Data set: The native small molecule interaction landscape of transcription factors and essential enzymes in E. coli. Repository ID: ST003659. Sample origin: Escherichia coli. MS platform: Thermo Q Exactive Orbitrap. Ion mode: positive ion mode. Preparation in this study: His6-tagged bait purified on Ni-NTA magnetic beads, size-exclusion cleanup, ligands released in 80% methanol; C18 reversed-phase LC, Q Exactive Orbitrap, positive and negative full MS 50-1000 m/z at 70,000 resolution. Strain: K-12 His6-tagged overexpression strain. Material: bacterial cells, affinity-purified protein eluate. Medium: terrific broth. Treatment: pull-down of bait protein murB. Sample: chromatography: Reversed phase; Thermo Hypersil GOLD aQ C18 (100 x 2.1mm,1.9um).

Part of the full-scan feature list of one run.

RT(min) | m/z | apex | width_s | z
0.50 | 168.945 | 1.5e5 | 31 | -
0.67 | 265.366 | 9.9e4 | 9 | -
0.69 | 322.184 | 1.9e5 | 51 | -
0.71 | 265.131 | 1.4e5 | 19 | -
0.80 | 118.089 | 1.4e5 | 21 | -
0.90 | 329.246 | 1.9e5 | 4 | -
0.92 | 239.224 | 6.9e8 | 7 | 1
0.92 | 301.224 | 6.2e7 | 6 | 1
0.92 | 317.219 | 1.6e7 | 6 | 1
0.92 | 279.263 | 1.2e7 | 8 | 1
0.92 | 240.221 | 4.9e6 | 7 | -
0.92 | 200.104 | 4.0e6 | 6 | 1
0.92 | 315.230 | 6.8e5 | 5 | -
0.92 | 216.099 | 5.6e5 | 5 | -
0.92 | 903.277 | 4.6e5 | 5 | -
0.92 | 349.182 | 4.4e5 | 7 | -
0.92 | 293.243 | 3.7e5 | 7 | -
0.92 | 302.220 | 3.6e5 | 7 | -
0.92 | 319.258 | 2.9e5 | 8 | -
0.92 | 241.120 | 2.2e5 | 6 | -
0.92 | 180.101 | 1.9e5 | 5 | -
0.92 | 178.143 | 1.5e5 | 9 | -
0.94 | 219.242 | 1.8e7 | 7 | 1
0.94 | 255.219 | 4.7e6 | 7 | 1
0.94 | 887.282 | 2.1e6 | 6 | 1
0.94 | 242.218 | 1.6e6 | 7 | 1
0.94 | 299.180 | 1.3e6 | 4 | -
0.94 | 320.062 | 1.0e6 | 5 | -
0.94 | 336.057 | 6.6e5 | 4 | -
0.94 | 988.402 | 5.7e5 | 5 | -
0.94 | 519.160 | 3.6e5 | 4 | -
0.94 | 1336.341 | 3.1e5 | 8 | -
0.94 | 241.319 | 2.3e5 | 7 | -
0.94 | 160.133 | 1.6e5 | 5 | -
0.94 | 850.073 | 1.6e5 | 6 | -
0.96 | 222.086 | 4.3e6 | 5 | -
0.96 | 380.021 | 2.5e6 | 4 | -
0.96 | 277.201 | 2.5e6 | 5 | -
0.96 | 297.183 | 2.3e6 | 4 | -
0.96 | 238.081 | 1.3e6 | 5 | -
0.96 | 160.086 | 1.3e6 | 6 | -
0.96 | 162.083 | 4.3e5 | 4 | -
0.96 | 393.172 | 4.1e5 | 7 | -
0.96 | 925.257 | 2.6e5 | 5 | -
0.96 | 353.207 | 2.1e5 | 10 | -
0.96 | 540.220 | 2.0e5 | 6 | -
0.98 | 118.122 | 3.6e8 | 28 | 1
0.98 | 164.930 | 2.3e7 | 6 | -
0.98 | 142.948 | 8.2e6 | 6 | -
0.98 | 284.888 | 4.0e6 | 4 | -
0.98 | 262.906 | 3.7e6 | 5 | -
0.98 | 306.870 | 3.0e6 | 4 | -
0.98 | 260.063 | 2.5e6 | 5 | -
0.98 | 282.044 | 1.9e6 | 4 | -
0.98 | 244.870 | 1.8e6 | 4 | -
0.98 | 304.026 | 1.5e6 | 5 | -
0.98 | 319.135 | 1.1e6 | 7 | -
0.98 | 257.098 | 9.8e5 | 5 | -
0.98 | 322.037 | 8.2e5 | 5 | -
0.98 | 222.888 | 8.2e5 | 4 | -
0.98 | 279.080 | 6.7e5 | 5 | -
0.98 | 124.937 | 3.6e5 | 4 | -
0.98 | 258.217 | 3.2e5 | 9 | -
0.98 | 277.125 | 3.1e5 | 6 | -
0.98 | 120.940 | 2.7e5 | 5 | -
0.98 | 363.161 | 2.2e5 | 6 | -
0.98 | 231.083 | 2.1e5 | 5 | -
0.98 | 285.092 | 1.8e5 | 5 | -
1.00 | 140.104 | 1.5e7 | 15 | 1
1.00 | 186.911 | 1.5e7 | 6 | -
1.00 | 226.904 | 1.3e7 | 6 | -
1.00 | 292.875 | 3.2e6 | 5 | -
1.00 | 204.922 | 2.1e6 | 6 | -
1.00 | 328.852 | 1.6e6 | 5 | -
1.00 | 376.858 | 1.5e6 | 6 | -
1.00 | 245.099 | 1.3e6 | 8 | -
1.00 | 344.019 | 1.3e6 | 5 | -
1.00 | 119.120 | 1.2e6 | 45 | 1
1.00 | 284.862 | 1.0e6 | 5 | -
1.00 | 270.893 | 8.9e5 | 6 | -
1.00 | 384.011 | 8.6e5 | 4 | -
1.00 | 500.858 | 7.8e5 | 6 | -
1.00 | 434.816 | 7.6e5 | 4 | -
1.00 | 203.088 | 7.5e5 | 7 | -
1.00 | 200.125 | 7.0e5 | 7 | -
1.00 | 294.872 | 6.9e5 | 5 | -
1.00 | 354.876 | 5.8e5 | 6 | -
1.00 | 310.886 | 5.6e5 | 6 | -
1.00 | 599.937 | 5.2e5 | 4 | -
1.00 | 493.972 | 5.2e5 | 5 | -
1.00 | 205.103 | 5.0e5 | 7 | -
1.00 | 416.876 | 4.9e5 | 5 | -
1.00 | 228.901 | 4.4e5 | 5 | -
1.00 | 189.073 | 4.4e5 | 6 | -
1.00 | 577.955 | 4.1e5 | 4 | -
1.00 | 449.983 | 3.7e5 | 6 | -
1.00 | 141.102 | 3.0e5 | 8 | -
1.00 | 233.099 | 2.9e5 | 6 | -
1.00 | 289.125 | 2.9e5 | 7 | -
1.00 | 297.212 | 2.6e5 | 7 | -
1.00 | 254.899 | 2.6e5 | 5 | -
1.00 | 321.151 | 2.1e5 | 7 | -
1.00 | 449.198 | 2.1e5 | 5 | -
1.00 | 307.114 | 1.8e5 | 7 | -
1.00 | 248.084 | 1.8e5 | 8 | -
1.02 | 266.896 | 8.5e6 | 6 | -
1.02 | 332.868 | 5.3e6 | 7 | -
1.02 | 180.096 | 3.3e6 | 47 | 1
1.02 | 398.839 | 2.6e6 | 6 | -
1.02 | 460.840 | 2.1e6 | 7 | -
1.02 | 482.822 | 2.0e6 | 6 | -
1.02 | 544.822 | 1.2e6 | 7 | -
1.02 | 438.858 | 1.1e6 | 6 | -
1.02 | 173.078 | 1.0e6 | 9 | -
1.02 | 522.840 | 9.5e5 | 5 | -
1.02 | 588.785 | 9.4e5 | 7 | -
1.02 | 690.804 | 8.3e5 | 7 | -
1.02 | 438.832 | 8.1e5 | 6 | -
1.02 | 522.814 | 8.1e5 | 6 | -
1.02 | 247.114 | 6.9e5 | 9 | -
1.02 | 650.785 | 6.7e5 | 8 | -
1.02 | 171.062 | 6.1e5 | 9 | -
1.02 | 606.822 | 5.8e5 | 7 | -
1.02 | 628.804 | 5.8e5 | 7 | -
1.02 | 504.803 | 5.6e5 | 11 | -
1.02 | 566.804 | 5.3e5 | 9 | -
1.02 | 610.767 | 5.1e5 | 7 | -
1.02 | 584.840 | 5.1e5 | 7 | -
1.02 | 672.767 | 5.0e5 | 9 | -
1.02 | 311.067 | 5.0e5 | 8 | -
1.02 | 118.156 | 4.9e5 | 12 | -
1.02 | 668.822 | 4.6e5 | 7 | -
1.02 | 334.865 | 4.0e5 | 8 | -
1.02 | 416.850 | 4.0e5 | 6 | -
1.02 | 858.768 | 3.6e5 | 9 | -
1.02 | 734.767 | 3.5e5 | 14 | -
1.02 | 544.796 | 3.4e5 | 6 | -
1.02 | 716.731 | 3.3e5 | 12 | -
1.02 | 712.786 | 3.0e5 | 9 | -
1.02 | 137.115 | 2.8e5 | 20 | -
1.02 | 235.332 | 2.7e5 | 13 | -
1.02 | 211.055 | 2.5e5 | 5 | -
1.02 | 818.749 | 2.5e5 | 12 | -
1.02 | 796.768 | 2.4e5 | 7 | -
1.02 | 215.088 | 2.4e5 | 8 | -
1.02 | 964.731 | 2.3e5 | 12 | -
1.02 | 354.048 | 2.3e5 | 14 | -
1.02 | 314.055 | 2.2e5 | 8 | -
1.02 | 377.177 | 2.1e5 | 6 | -
1.02 | 345.151 | 1.6e5 | 5 | -
1.02 | 560.015 | 1.4e5 | 16 | -
1.04 | 286.060 | 4.9e6 | 33 | 1
1.04 | 436.014 | 2.1e6 | 18 | 1
1.04 | 246.068 | 1.9e6 | 38 | 1
1.04 | 392.024 | 1.8e6 | 22 | 1
1.04 | 352.032 | 1.6e6 | 26 | 1
1.04 | 432.017 | 1.3e6 | 22 | -
1.04 | 370.043 | 1.2e6 | 21 | -
1.04 | 332.915 | 6.9e5 | 7 | -
1.04 | 326.053 | 6.2e5 | 26 | -
1.04 | 301.125 | 5.9e5 | 9 | -
1.04 | 694.750 | 5.0e5 | 7 | -
1.04 | 291.140 | 4.7e5 | 8 | -
1.04 | 375.161 | 4.6e5 | 8 | -
1.04 | 195.060 | 3.5e5 | 7 | -
1.04 | 643.997 | 3.3e5 | 19 | -
1.04 | 299.916 | 3.2e5 | 11 | -
1.04 | 335.167 | 2.9e5 | 6 | -
1.04 | 525.984 | 2.7e5 | 6 | -
1.04 | 420.019 | 2.6e5 | 11 | -
1.04 | 393.208 | 2.5e5 | 5 | -
1.04 | 756.750 | 2.4e5 | 11 | -
1.04 | 778.732 | 2.3e5 | 9 | -
1.04 | 460.012 | 2.2e5 | 9 | -
1.04 | 193.044 | 2.0e5 | 7 | -
1.04 | 1048.715 | 1.9e5 | 6 | -
1.04 | 481.261 | 1.8e5 | 5 | -
1.04 | 1278.676 | 1.8e5 | 13 | -
1.04 | 159.062 | 1.7e5 | 6 | -
1.06 | 497.989 | 1.5e6 | 20 | 1
1.06 | 603.953 | 9.2e5 | 16 | -
1.06 | 541.978 | 8.6e5 | 20 | -
1.06 | 457.996 | 8.1e5 | 16 | -
1.06 | 217.104 | 7.5e5 | 9 | -
1.06 | 476.007 | 7.4e5 | 16 | -
1.06 | 498.014 | 7.0e5 | 21 | -
1.06 | 261.130 | 6.4e5 | 11 | -
1.06 | 581.997 | 5.2e5 | 14 | -
1.06 | 519.997 | 5.0e5 | 20 | -
1.06 | 305.156 | 4.9e5 | 8 | -
1.06 | 303.140 | 4.2e5 | 7 | -
1.06 | 771.943 | 4.1e5 | 8 | -
1.06 | 687.960 | 4.0e5 | 18 | -
1.06 | 259.115 | 3.9e5 | 8 | -
1.06 | 193.952 | 3.2e5 | 9 | -
1.06 | 266.943 | 2.9e5 | 8 | -
1.06 | 753.906 | 2.6e5 | 9 | -
1.06 | 731.925 | 2.5e5 | 16 | -
1.06 | 880.750 | 2.4e5 | 9 | -
1.06 | 333.151 | 2.3e5 | 7 | -
